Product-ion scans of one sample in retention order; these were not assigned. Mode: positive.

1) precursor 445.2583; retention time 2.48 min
{"ms2": [[89.0606, 95], [101.0577, 83], [133.0846, 298], [151.0989, 63], [177.1146, 129], [189.1095, 180], [233.1370, 63], [371.2268, 204], [409.1662, 214], [445.2590, 999]]}

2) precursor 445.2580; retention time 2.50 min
{"ms2": [[101.0610, 217], [133.0830, 999], [145.0791, 194], [145.0954, 202], [165.0607, 211], [171.0974, 183], [177.1138, 362], [296.1819, 188], [357.2159, 352], [359.8123, 227]]}

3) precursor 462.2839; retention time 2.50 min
{"ms2": [[133.0857, 185], [150.0942, 78], [169.1014, 83], [189.1090, 107], [368.8754, 68], [393.1425, 73], [393.2146, 164], [445.2646, 999], [446.2684, 145], [462.2837, 253]]}

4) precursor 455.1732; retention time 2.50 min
{"ms2": [[181.0839, 109], [215.1249, 110], [303.1134, 133], [310.1656, 113], [362.8288, 123], [365.1484, 190], [409.1730, 999], [412.3340, 141], [418.1562, 120], [453.2289, 384]]}

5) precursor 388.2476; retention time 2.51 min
{"ms2": [[133.0859, 119], [143.1110, 94], [256.8802, 169], [317.8415, 105], [327.2043, 89], [334.8645, 166], [341.2411, 97], [370.8854, 138], [371.2272, 999], [372.2329, 168]]}

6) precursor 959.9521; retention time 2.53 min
{"ms2": [[157.0864, 142], [357.9001, 116], [401.3418, 170], [551.8206, 155], [670.6604, 130], [755.8872, 142], [811.5925, 120], [835.2704, 115], [860.6927, 134], [959.9645, 999]]}

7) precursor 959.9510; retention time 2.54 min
{"ms2": [[498.4757, 101], [630.7830, 128], [743.7346, 121], [791.5953, 105], [801.7324, 138], [845.7014, 115], [861.9589, 131], [909.6411, 138], [941.4222, 188], [959.9586, 999]]}

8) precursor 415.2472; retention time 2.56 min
{"ms2": [[89.0585, 181], [133.0858, 531], [134.0885, 33], [177.1111, 319], [221.1369, 133], [265.1627, 38], [283.1742, 70], [327.2003, 104], [371.2265, 71], [415.2527, 999]]}

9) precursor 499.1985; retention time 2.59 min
{"ms2": [[189.0416, 92], [207.0529, 60], [233.0695, 103], [251.0809, 100], [277.0946, 59], [409.1754, 55], [453.1988, 999], [454.2046, 159], [455.2100, 53], [499.2010, 41]]}

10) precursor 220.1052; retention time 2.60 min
{"ms2": [[123.0203, 341], [137.0383, 281], [141.0629, 530], [144.0564, 317], [179.0221, 235], [193.0653, 999], [199.1091, 352], [209.0343, 228], [215.0213, 281], [217.0923, 270]]}

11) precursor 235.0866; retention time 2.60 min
{"ms2": [[103.9793, 127], [146.9108, 255], [147.0322, 266], [155.0667, 166], [160.0449, 259], [163.0229, 216], [168.0643, 150], [204.0682, 388], [205.0151, 281], [235.0885, 999]]}

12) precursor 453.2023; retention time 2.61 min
{"ms2": [[274.9731, 107], [280.8798, 100], [296.8320, 108], [321.1130, 132], [357.9836, 164], [365.8238, 104], [393.2047, 148], [426.0226, 79], [437.7285, 135], [451.2118, 999]]}

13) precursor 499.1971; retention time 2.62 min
{"ms2": [[115.0747, 114], [233.0723, 144], [247.9448, 122], [251.0784, 173], [269.0475, 174], [277.0982, 193], [313.9231, 160], [386.4755, 114], [453.1992, 999], [454.1976, 359]]}

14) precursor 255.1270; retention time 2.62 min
{"ms2": [[133.1022, 515], [167.0632, 653], [195.0978, 999], [197.0382, 509], [199.9339, 691], [212.9691, 509], [224.0026, 697], [236.1312, 509], [239.1500, 817], [239.1871, 503]]}

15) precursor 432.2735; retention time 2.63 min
{"ms2": [[133.0847, 307], [239.1493, 91], [270.1161, 109], [365.1476, 96], [371.2255, 112], [415.2521, 999], [416.2626, 268], [417.2639, 173], [429.8627, 108], [432.2784, 712]]}

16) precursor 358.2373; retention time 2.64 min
{"ms2": [[89.0643, 73], [103.0774, 107], [131.0695, 68], [133.0847, 126], [147.1020, 118], [286.0821, 67], [341.2154, 999], [341.2619, 68], [342.2221, 294], [358.2387, 245]]}

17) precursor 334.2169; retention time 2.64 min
{"ms2": [[120.1129, 235], [202.1054, 227], [215.1303, 999], [222.0880, 241], [247.0808, 292], [249.0562, 309], [251.1164, 255], [310.9022, 230], [313.1309, 261], [326.1703, 278]]}

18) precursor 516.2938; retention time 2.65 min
{"ms2": [[89.0576, 107], [131.0711, 72], [177.1082, 71], [292.8116, 77], [305.1608, 88], [437.8922, 60], [491.1010, 68], [499.2750, 999], [500.2725, 403], [516.2951, 574]]}

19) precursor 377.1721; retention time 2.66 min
{"ms2": [[173.0925, 31], [184.8939, 35], [223.0625, 41], [274.9880, 27], [319.1695, 196], [341.1654, 28], [342.8951, 26], [355.0064, 30], [358.1978, 28], [377.1765, 999]]}

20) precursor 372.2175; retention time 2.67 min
{"ms2": [[103.0406, 255], [103.0753, 438], [133.0853, 275], [147.1009, 775], [297.1808, 489], [321.1896, 268], [355.2005, 999], [368.9476, 408], [370.2030, 303], [372.2205, 803]]}

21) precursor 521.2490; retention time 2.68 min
{"ms2": [[133.0879, 90], [246.9232, 42], [248.9201, 44], [361.3965, 47], [440.2740, 51], [459.2768, 138], [459.3084, 69], [498.4987, 88], [507.4937, 105], [521.2542, 999]]}

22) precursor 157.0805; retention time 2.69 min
{"ms2": [[95.0855, 155], [110.9963, 125], [138.9908, 120], [142.9872, 343], [157.0822, 999]]}

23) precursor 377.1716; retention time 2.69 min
{"ms2": [[131.9964, 768], [180.9952, 805], [254.8602, 962], [254.9115, 943], [301.1639, 712], [329.8853, 897], [336.9382, 620], [362.8912, 915], [362.9287, 999], [366.1231, 657]]}

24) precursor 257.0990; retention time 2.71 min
{"ms2": [[102.0900, 223], [138.0302, 808], [147.0343, 378], [160.0425, 401], [213.0717, 329], [235.0888, 394], [237.9511, 240], [239.1649, 339], [251.0567, 220], [257.1025, 999]]}

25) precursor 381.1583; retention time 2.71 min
{"ms2": [[121.0400, 185], [139.0480, 999], [147.0495, 170], [177.0632, 122], [189.0921, 148], [318.1809, 174], [337.1710, 200], [363.1525, 244], [365.1983, 127], [379.1472, 135]]}

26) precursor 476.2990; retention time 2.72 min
{"ms2": [[89.0586, 53], [133.0853, 188], [177.1087, 96], [178.1069, 29], [221.1395, 65], [459.2795, 999], [460.2804, 265], [461.2894, 75], [474.2329, 52], [476.3048, 552]]}

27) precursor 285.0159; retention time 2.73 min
{"ms2": [[83.0379, 40], [89.0582, 45], [92.0472, 73], [108.0439, 108], [156.0100, 999], [156.0876, 37], [185.9002, 47], [189.0782, 44], [241.1528, 46], [266.0665, 43]]}

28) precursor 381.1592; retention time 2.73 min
{"ms2": [[109.1019, 178], [158.9956, 153], [291.8942, 186], [297.0598, 162], [314.0212, 164], [363.1588, 236], [365.2004, 220], [371.0817, 211], [374.1955, 190], [381.1646, 999]]}

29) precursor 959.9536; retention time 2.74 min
{"ms2": [[452.9468, 999], [534.9318, 654], [619.8774, 571], [656.9103, 654], [705.1893, 601], [740.0304, 563], [772.7629, 691], [819.3168, 443], [820.6985, 901], [844.7428, 563]]}

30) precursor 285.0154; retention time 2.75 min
{"ms2": [[92.0487, 48], [99.0843, 58], [108.0355, 112], [130.0146, 59], [156.0126, 999], [233.0644, 53], [261.0658, 51], [268.2621, 66], [283.1459, 65], [285.0188, 998]]}

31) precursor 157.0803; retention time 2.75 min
{"ms2": [[110.0732, 111], [135.8433, 91], [138.9870, 150], [142.9863, 167], [157.0840, 999]]}

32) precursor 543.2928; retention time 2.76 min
{"ms2": [[133.0852, 138], [134.0897, 71], [155.0702, 112], [243.1186, 53], [455.2502, 49], [499.2840, 58], [507.5020, 78], [508.5014, 52], [541.2617, 87], [543.3002, 999]]}

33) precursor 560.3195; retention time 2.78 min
{"ms2": [[366.8635, 223], [378.0343, 278], [425.9568, 248], [503.3129, 239], [507.4769, 460], [509.1545, 231], [511.9085, 245], [524.7872, 286], [543.2968, 999], [560.3250, 506]]}

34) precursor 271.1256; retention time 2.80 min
{"ms2": [[161.0620, 53], [189.0436, 55], [196.0840, 43], [207.0520, 32], [218.1007, 30], [227.1002, 48], [233.0684, 48], [249.1169, 215], [251.0817, 42], [271.1291, 999]]}

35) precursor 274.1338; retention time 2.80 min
{"ms2": [[120.0480, 288], [162.0608, 323], [193.0653, 999], [202.1004, 282], [229.0534, 235], [234.9441, 312], [251.1177, 300], [263.1013, 585], [266.0864, 226], [268.1320, 411]]}

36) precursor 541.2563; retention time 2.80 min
{"ms2": [[229.9145, 26], [376.7969, 28], [491.5081, 30], [500.9799, 42], [507.5009, 58], [507.8759, 29], [510.0138, 26], [523.6854, 26], [539.2664, 250], [541.2617, 999]]}

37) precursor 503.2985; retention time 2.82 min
{"ms2": [[89.0567, 242], [133.0850, 958], [133.1546, 235], [134.0883, 172], [177.1087, 395], [239.1423, 178], [352.9004, 174], [415.2604, 197], [433.3383, 174], [503.3045, 999]]}

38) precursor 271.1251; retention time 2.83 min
{"ms2": [[172.1315, 616], [182.1177, 448], [193.9406, 785], [194.9052, 629], [213.0547, 344], [233.0717, 318], [234.9539, 999], [242.9183, 519], [252.9669, 590], [254.8738, 350]]}

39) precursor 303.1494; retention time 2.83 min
{"ms2": [[107.0647, 131], [133.0848, 170], [202.9480, 219], [228.1023, 161], [265.9724, 131], [267.1290, 239], [285.1462, 393], [301.1621, 135], [301.2562, 226], [303.1531, 999]]}

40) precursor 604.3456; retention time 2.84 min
{"ms2": [[89.0581, 109], [99.0418, 66], [111.0450, 68], [133.0866, 93], [173.0788, 49], [426.7978, 60], [587.3265, 962], [587.3967, 54], [588.3318, 268], [604.3517, 999]]}

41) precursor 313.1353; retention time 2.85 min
{"ms2": [[89.0618, 79], [149.0579, 61], [251.1492, 55], [269.1153, 121], [277.0910, 53], [291.1209, 53], [291.1484, 54], [292.1287, 92], [301.9007, 59], [313.1397, 999]]}

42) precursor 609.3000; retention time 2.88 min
{"ms2": [[177.1101, 136], [306.8443, 147], [343.3169, 135], [361.0198, 132], [445.6841, 180], [474.8217, 133], [547.3264, 256], [561.2803, 138], [606.2089, 157], [609.3076, 999]]}

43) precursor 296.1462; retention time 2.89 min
{"ms2": [[123.1229, 777], [177.1075, 716], [196.0941, 878], [202.0977, 757], [215.0188, 696], [227.1400, 676], [243.1201, 777], [248.9354, 656], [249.1608, 999], [283.9209, 888]]}

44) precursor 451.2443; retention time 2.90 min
{"ms2": [[107.0868, 215], [145.0732, 265], [147.0470, 999], [165.0545, 544], [191.0745, 348], [359.8451, 231], [414.8638, 305], [422.3883, 217], [438.8219, 229], [442.4313, 250]]}

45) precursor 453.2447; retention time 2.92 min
{"ms2": [[95.0141, 391], [145.0641, 283], [147.0507, 999], [189.0890, 365], [191.0714, 508], [279.9294, 260], [388.9013, 268], [406.8811, 391], [414.8706, 342], [451.2598, 411]]}

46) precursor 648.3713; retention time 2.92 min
{"ms2": [[111.0430, 60], [133.0844, 94], [155.0699, 52], [173.0783, 52], [177.1097, 93], [305.1617, 42], [393.2061, 41], [631.3549, 570], [632.3571, 207], [648.3782, 999]]}

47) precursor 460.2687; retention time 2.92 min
{"ms2": [[103.0377, 878], [103.0567, 581], [103.0748, 662], [189.0986, 581], [302.9022, 594], [303.8786, 675], [402.0793, 669], [412.1203, 594], [416.4053, 999], [423.8643, 581]]}

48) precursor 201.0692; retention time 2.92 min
{"ms2": [[100.0756, 186], [160.9754, 999], [169.0013, 567], [170.9624, 864], [181.9641, 618], [182.9509, 466], [184.9665, 432]]}

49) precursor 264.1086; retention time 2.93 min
{"ms2": [[91.0652, 361], [154.0497, 497], [196.0805, 361], [218.1917, 273], [227.1260, 893], [228.9179, 405], [229.1382, 678], [243.0487, 277], [245.1389, 999], [259.0440, 290]]}

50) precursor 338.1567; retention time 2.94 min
{"ms2": [[133.0859, 73], [143.0940, 69], [201.0667, 58], [219.1314, 57], [257.1096, 70], [300.8918, 66], [301.1549, 67], [307.1616, 64], [335.1530, 57], [338.1613, 999]]}

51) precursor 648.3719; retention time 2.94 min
{"ms2": [[101.0588, 80], [133.0811, 130], [134.0897, 77], [293.0901, 72], [322.8607, 90], [363.8188, 67], [610.5718, 66], [631.3564, 476], [632.3481, 101], [648.3817, 999]]}

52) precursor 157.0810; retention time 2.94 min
{"ms2": [[122.9552, 52], [125.0213, 80], [151.9882, 111], [157.0833, 999]]}

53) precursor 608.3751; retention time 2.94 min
{"ms2": [[89.0585, 29], [133.0850, 157], [177.1101, 86], [221.1362, 22], [327.2010, 13], [503.3112, 12], [591.3561, 374], [592.3617, 105], [593.3633, 18], [608.3842, 999]]}

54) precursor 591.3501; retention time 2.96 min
{"ms2": [[89.0604, 174], [133.0847, 378], [134.0884, 45], [177.1113, 229], [221.1362, 85], [283.1726, 51], [309.1856, 48], [327.1960, 60], [503.3090, 45], [591.3572, 999]]}

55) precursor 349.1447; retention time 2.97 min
{"ms2": [[111.0419, 285], [139.1181, 259], [151.1010, 272], [229.1386, 999], [244.0262, 267], [254.1021, 262], [304.8956, 254], [326.1456, 988], [326.6545, 373], [346.8872, 280]]}

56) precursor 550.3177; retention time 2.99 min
{"ms2": [[145.0657, 241], [147.0468, 454], [189.0929, 133], [191.0734, 174], [192.0716, 93], [455.2321, 146], [497.2772, 988], [498.2834, 250], [547.2180, 92], [550.3258, 999]]}

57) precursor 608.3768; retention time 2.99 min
{"ms2": [[103.0388, 250], [181.0387, 245], [381.8070, 319], [406.8208, 335], [413.7972, 273], [446.8340, 235], [464.4602, 207], [505.8119, 240], [591.3602, 299], [608.3845, 999]]}

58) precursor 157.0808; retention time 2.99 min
{"ms2": [[97.0668, 89], [102.9806, 63], [106.9604, 56], [120.9797, 96], [133.9811, 120], [140.0800, 65], [142.9824, 148], [157.0818, 999]]}

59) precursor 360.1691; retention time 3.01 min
{"ms2": [[133.0837, 63], [208.1000, 49], [230.1117, 33], [244.0518, 32], [249.0897, 47], [280.9309, 35], [306.1428, 34], [357.6563, 37], [358.1666, 37], [360.1740, 999]]}

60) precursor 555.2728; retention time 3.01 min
{"ms2": [[181.0462, 64], [193.0728, 34], [199.0641, 31], [301.0910, 58], [325.0128, 31], [417.3441, 45], [420.9088, 37], [532.2611, 33], [537.2598, 85], [555.2796, 999]]}

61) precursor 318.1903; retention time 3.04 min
{"ms2": [[89.0593, 999], [102.0671, 51], [133.0850, 717], [134.0907, 50], [151.0904, 46], [177.1106, 321], [199.1295, 45], [214.9348, 63], [283.1777, 64], [284.1816, 51]]}

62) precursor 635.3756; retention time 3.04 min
{"ms2": [[89.0597, 280], [131.0726, 70], [133.0860, 448], [134.0887, 51], [177.1100, 418], [221.1392, 141], [371.2255, 58], [382.7844, 57], [503.3154, 70], [635.3826, 999]]}

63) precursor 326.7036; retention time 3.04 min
{"ms2": [[89.0587, 999], [117.0903, 214], [133.0848, 925], [175.1352, 238], [177.1110, 565], [232.1295, 285], [243.1418, 225], [283.1711, 271], [315.8282, 222], [318.2024, 325]]}

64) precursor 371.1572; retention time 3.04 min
{"ms2": [[139.0487, 290], [189.0429, 264], [251.0762, 634], [252.0800, 221], [278.0958, 272], [336.0522, 292], [337.1709, 426], [337.6682, 216], [348.1634, 999], [366.1492, 244]]}

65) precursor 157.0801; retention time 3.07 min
{"ms2": [[102.9652, 90], [157.0826, 999]]}

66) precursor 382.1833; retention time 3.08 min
{"ms2": [[134.0902, 77], [198.9544, 71], [245.1327, 113], [263.0721, 83], [290.8963, 90], [292.1969, 77], [331.1657, 104], [362.1966, 113], [364.3806, 112], [382.1855, 999]]}

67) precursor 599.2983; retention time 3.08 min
{"ms2": [[167.0754, 80], [205.0827, 102], [235.0741, 84], [293.1328, 59], [401.1571, 95], [416.1154, 63], [441.1555, 64], [495.1653, 66], [582.2957, 63], [599.3048, 999]]}

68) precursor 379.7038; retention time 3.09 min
{"ms2": [[243.1207, 621], [272.8745, 756], [272.8996, 583], [301.9182, 589], [306.1496, 634], [328.0973, 999], [329.1842, 660], [338.9472, 730], [359.8847, 576], [372.2154, 596]]}

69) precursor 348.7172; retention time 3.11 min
{"ms2": [[89.0592, 999], [132.1033, 207], [133.0852, 992], [166.0840, 253], [177.1161, 576], [188.1034, 301], [193.0344, 215], [221.1401, 299], [347.0304, 229], [347.0457, 235]]}

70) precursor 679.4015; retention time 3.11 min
{"ms2": [[133.0870, 579], [177.1140, 321], [309.2035, 242], [327.2018, 186], [398.4731, 191], [610.8947, 148], [629.0456, 158], [645.3819, 135], [677.2601, 173], [679.4095, 999]]}

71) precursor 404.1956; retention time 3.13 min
{"ms2": [[89.0763, 28], [133.0846, 30], [177.1256, 29], [186.0916, 30], [261.1301, 30], [345.9220, 29], [349.1780, 44], [393.7090, 42], [401.6870, 51], [404.1999, 999]]}

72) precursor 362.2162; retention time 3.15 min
{"ms2": [[89.0594, 835], [111.0751, 64], [133.0861, 999], [134.0874, 69], [155.0979, 189], [177.1119, 686], [199.1226, 95], [221.1370, 137], [283.1745, 186], [327.1975, 77]]}

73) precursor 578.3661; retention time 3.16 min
{"ms2": [[89.0608, 116], [104.0791, 117], [133.0842, 176], [147.1006, 373], [473.2838, 90], [547.5367, 101], [560.3077, 137], [561.3518, 373], [562.3427, 170], [578.3733, 999]]}

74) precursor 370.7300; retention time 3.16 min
{"ms2": [[89.0599, 786], [133.0849, 999], [134.0893, 199], [177.1118, 402], [188.0996, 119], [199.1247, 140], [221.1357, 305], [265.1645, 131], [283.1742, 153], [362.2227, 284]]}

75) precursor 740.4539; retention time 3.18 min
{"ms2": [[133.0837, 88], [177.1070, 128], [465.8274, 124], [596.2967, 100], [618.2497, 102], [674.6419, 90], [723.4362, 277], [724.4363, 147], [725.4373, 112], [740.4612, 999]]}

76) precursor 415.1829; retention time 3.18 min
{"ms2": [[89.0575, 442], [133.0856, 999], [177.1113, 417], [207.0530, 259], [208.0938, 225], [274.1388, 225], [283.1744, 409], [349.1833, 242], [392.1879, 274], [392.6838, 288]]}

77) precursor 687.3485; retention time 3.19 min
{"ms2": [[240.1096, 223], [374.0915, 245], [500.3177, 225], [554.7672, 245], [630.6257, 317], [641.3120, 245], [643.3362, 317], [669.3556, 999], [670.3464, 435], [684.4037, 405]]}

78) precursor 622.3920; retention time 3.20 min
{"ms2": [[89.0652, 14], [103.0748, 96], [133.0851, 64], [147.1008, 67], [177.1105, 51], [221.1360, 21], [385.2384, 18], [605.3738, 191], [606.3768, 63], [622.4010, 999]]}

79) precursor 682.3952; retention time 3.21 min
{"ms2": [[173.0457, 320], [392.2770, 400], [406.2090, 303], [475.4082, 389], [505.8159, 303], [521.1690, 313], [535.7903, 362], [629.3646, 527], [633.3854, 338], [682.4003, 999]]}

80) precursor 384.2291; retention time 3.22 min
{"ms2": [[89.0592, 999], [131.0685, 60], [133.0857, 973], [134.0891, 62], [155.0989, 94], [177.1105, 603], [199.1224, 69], [221.1364, 108], [283.1729, 189], [309.1879, 68]]}

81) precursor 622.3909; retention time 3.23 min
{"ms2": [[103.0738, 229], [361.3726, 135], [419.8715, 102], [423.3023, 106], [490.0476, 104], [493.0059, 106], [516.9469, 105], [518.7849, 148], [605.3687, 357], [622.3990, 999]]}

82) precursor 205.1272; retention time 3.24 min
{"ms2": [[99.0592, 23], [152.9471, 12], [172.9686, 27], [178.1176, 142], [179.1222, 14], [181.0117, 19], [188.0054, 22], [194.8993, 19], [198.9771, 18], [205.1299, 999]]}

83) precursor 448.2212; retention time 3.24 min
{"ms2": [[133.0869, 125], [155.0711, 90], [193.0632, 57], [195.0597, 57], [360.8484, 54], [437.2278, 59], [437.7422, 92], [445.7063, 81], [446.2391, 71], [448.2275, 999]]}

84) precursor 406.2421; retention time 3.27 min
{"ms2": [[89.0595, 711], [133.0851, 999], [134.0876, 86], [146.0924, 64], [177.1116, 622], [178.1146, 76], [199.1245, 76], [221.1364, 170], [283.1739, 189], [327.1986, 68]]}

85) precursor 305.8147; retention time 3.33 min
{"ms2": [[183.0749, 96], [187.0294, 73], [190.0416, 94], [196.0847, 159], [218.1004, 133], [233.0680, 216], [259.0922, 73], [262.1239, 204], [277.0965, 211], [305.8189, 999]]}

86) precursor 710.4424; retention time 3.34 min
{"ms2": [[103.0742, 87], [133.0874, 98], [147.1004, 46], [177.1108, 32], [191.1265, 35], [209.1447, 19], [497.8706, 19], [693.4260, 156], [694.4457, 51], [710.4527, 999]]}

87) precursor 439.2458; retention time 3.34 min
{"ms2": [[89.0609, 467], [133.0843, 999], [155.1010, 103], [166.0820, 124], [177.1117, 281], [178.1133, 136], [199.1213, 126], [252.7574, 108], [283.1743, 120], [371.8631, 99]]}

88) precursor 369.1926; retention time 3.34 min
{"ms2": [[103.0875, 61], [133.0945, 81], [147.1030, 66], [156.0725, 64], [209.9808, 67], [319.1830, 83], [331.3868, 62], [366.6904, 76], [367.6655, 80], [369.1967, 999]]}

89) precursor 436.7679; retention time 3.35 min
{"ms2": [[133.0837, 999], [168.1081, 489], [175.0481, 443], [177.1143, 388], [231.1574, 413], [235.9001, 447], [307.1188, 400], [394.0240, 409], [411.1285, 460], [421.2006, 489]]}

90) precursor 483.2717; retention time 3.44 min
{"ms2": [[133.0854, 815], [156.0771, 474], [171.0590, 686], [232.1254, 539], [379.1801, 502], [386.0492, 612], [398.8660, 502], [446.8643, 571], [464.8842, 999], [481.5327, 571]]}

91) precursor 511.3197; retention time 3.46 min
{"ms2": [[89.0599, 537], [133.0860, 940], [177.1112, 600], [221.1369, 174], [233.0683, 265], [254.1447, 219], [494.3009, 219], [505.2907, 999], [505.7966, 250], [507.4984, 270]]}

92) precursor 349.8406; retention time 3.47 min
{"ms2": [[80.0588, 136], [89.0592, 312], [102.0662, 169], [133.0866, 384], [134.0930, 182], [177.1116, 141], [199.0947, 137], [251.0777, 147], [314.8792, 152], [349.8400, 999]]}

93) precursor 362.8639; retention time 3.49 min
{"ms2": [[161.0626, 593], [189.0428, 902], [218.0971, 830], [221.1352, 647], [225.0624, 617], [233.0675, 902], [240.1116, 653], [251.0825, 707], [277.0952, 804], [321.1182, 999]]}

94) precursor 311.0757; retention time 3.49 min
{"ms2": [[133.0835, 203], [156.0107, 364], [156.0809, 205], [236.8757, 201], [237.8784, 240], [264.8817, 201], [273.0785, 261], [294.9287, 199], [309.1355, 221], [311.0791, 999]]}

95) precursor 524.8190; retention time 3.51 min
{"ms2": [[89.0591, 647], [133.0856, 999], [134.0929, 143], [166.0872, 144], [177.1103, 588], [221.1336, 130], [283.1757, 148], [327.1976, 132], [523.3126, 148], [524.8218, 175]]}

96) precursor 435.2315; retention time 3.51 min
{"ms2": [[89.0611, 353], [102.0649, 233], [103.0748, 999], [117.0874, 254], [147.0980, 367], [177.1087, 292], [294.8519, 214], [358.4394, 206], [433.2314, 783], [433.7290, 216]]}

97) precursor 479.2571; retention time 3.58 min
{"ms2": [[103.0762, 999], [177.1074, 237], [188.1049, 240], [283.1635, 307], [347.8274, 223], [468.7811, 273], [476.2512, 280], [476.7563, 297], [476.7914, 307], [477.2893, 412]]}

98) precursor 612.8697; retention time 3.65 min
{"ms2": [[133.0831, 177], [177.1141, 79], [391.7793, 75], [406.1508, 64], [430.1170, 69], [437.8939, 78], [562.2953, 83], [571.3567, 64], [611.3620, 999], [612.8633, 65]]}

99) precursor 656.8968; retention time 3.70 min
{"ms2": [[89.0592, 319], [133.0867, 506], [134.0873, 96], [144.0796, 97], [177.1115, 104], [221.1362, 128], [265.1612, 96], [476.7792, 105], [549.2834, 93], [655.3804, 999]]}

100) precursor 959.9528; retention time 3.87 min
{"ms2": [[137.1400, 116], [529.2770, 109], [596.7273, 128], [622.6777, 114], [722.6078, 156], [729.1942, 100], [774.8934, 124], [842.1075, 166], [851.6001, 99], [959.9635, 999]]}

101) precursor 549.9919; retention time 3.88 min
{"ms2": [[89.0591, 558], [124.0815, 102], [131.0697, 129], [133.0850, 999], [155.0971, 175], [177.1106, 647], [199.1254, 229], [221.1366, 204], [283.1710, 135], [327.1980, 158]]}

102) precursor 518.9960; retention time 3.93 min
{"ms2": [[89.0623, 153], [155.0993, 186], [319.9243, 161], [321.9340, 198], [325.8416, 165], [429.2425, 221], [429.8177, 171], [498.4934, 161], [507.4948, 999], [516.7929, 167]]}

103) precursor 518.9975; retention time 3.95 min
{"ms2": [[101.0574, 178], [133.0856, 180], [238.9669, 174], [387.1609, 210], [434.9331, 205], [498.5063, 448], [504.5895, 174], [506.9832, 176], [507.4970, 999], [516.5020, 513]]}

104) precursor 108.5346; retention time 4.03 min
{"ms2": [[88.5177, 218], [90.5269, 381], [98.5117, 999]]}

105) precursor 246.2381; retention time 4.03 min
{"ms2": [[173.1155, 53], [208.9124, 54], [211.9615, 12], [226.0157, 41], [246.2404, 999]]}

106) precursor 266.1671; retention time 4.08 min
{"ms2": [[111.0833, 108], [208.9977, 79], [210.9189, 107], [220.9397, 114], [247.0103, 86], [248.8641, 79], [248.9899, 15], [256.0888, 128], [266.1710, 999]]}

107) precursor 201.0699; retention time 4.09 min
{"ms2": [[168.0710, 110], [183.1365, 69], [186.0073, 68], [201.0738, 999]]}

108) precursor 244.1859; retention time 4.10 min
{"ms2": [[130.0502, 136], [154.9549, 279], [177.1260, 165], [180.1779, 215], [212.1941, 153], [217.0887, 141], [220.0624, 136], [226.1801, 999], [228.1845, 194], [232.9315, 163]]}

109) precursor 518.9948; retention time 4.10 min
{"ms2": [[89.0550, 368], [133.0877, 725], [155.0993, 187], [177.1088, 366], [199.1204, 191], [424.4849, 166], [434.2267, 168], [498.4822, 279], [507.5027, 999], [507.7907, 205]]}

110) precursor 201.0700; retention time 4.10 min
{"ms2": [[115.9829, 90], [131.9741, 94], [140.9593, 134], [176.9899, 263], [181.0356, 146], [182.0838, 85], [193.9002, 32], [194.9974, 117], [201.0729, 999]]}

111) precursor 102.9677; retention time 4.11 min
{"ms2": [[84.9546, 51], [88.0238, 999], [97.0271, 339], [97.5320, 643], [99.5274, 489]]}

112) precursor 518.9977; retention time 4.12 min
{"ms2": [[97.0679, 185], [131.0686, 187], [177.1112, 180], [229.9236, 189], [247.9300, 176], [420.1862, 180], [431.7191, 214], [452.7986, 199], [498.4963, 536], [507.4950, 999]]}

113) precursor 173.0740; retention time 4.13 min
{"ms2": [[96.9966, 140], [124.9717, 88], [130.0372, 88], [133.9785, 162], [142.9832, 153], [173.0768, 999]]}

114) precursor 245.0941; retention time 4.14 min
{"ms2": [[185.1459, 82], [190.9288, 57], [227.1251, 115], [228.0488, 61], [245.0975, 999]]}

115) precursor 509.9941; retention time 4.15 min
{"ms2": [[117.0940, 644], [133.0848, 391], [147.1009, 355], [154.0206, 303], [175.0953, 458], [265.1629, 296], [451.4815, 303], [452.5164, 317], [498.4955, 725], [507.4980, 999]]}

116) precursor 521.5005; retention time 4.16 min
{"ms2": [[103.0744, 615], [410.9415, 235], [498.5116, 297], [498.6527, 312], [507.4932, 999], [508.0002, 734], [513.2681, 245], [516.5059, 243], [519.2906, 318], [519.7924, 301]]}

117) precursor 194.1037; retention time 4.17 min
{"ms2": [[133.0861, 150], [135.1172, 293], [148.0568, 166], [149.1468, 248], [156.9610, 178], [158.9654, 230], [173.0815, 170], [174.9755, 273], [175.9701, 160], [176.9817, 999]]}

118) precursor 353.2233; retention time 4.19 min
{"ms2": [[175.0390, 116], [192.0939, 164], [212.1005, 146], [219.0878, 151], [245.0759, 152], [259.0487, 116], [295.9008, 125], [330.3751, 138], [338.8935, 111], [353.2279, 999]]}

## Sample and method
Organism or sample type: Homo sapiens
Mass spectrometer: maXis
Study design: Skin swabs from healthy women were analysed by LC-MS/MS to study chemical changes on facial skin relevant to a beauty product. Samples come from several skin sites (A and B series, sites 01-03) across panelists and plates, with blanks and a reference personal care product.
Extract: ethanol-water 1:1
Clinical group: healthy
Method: C18 reverse phase, ESI positive, maXis
Material: facial skin swab
Dataset: Shiseido skin samples
MassIVE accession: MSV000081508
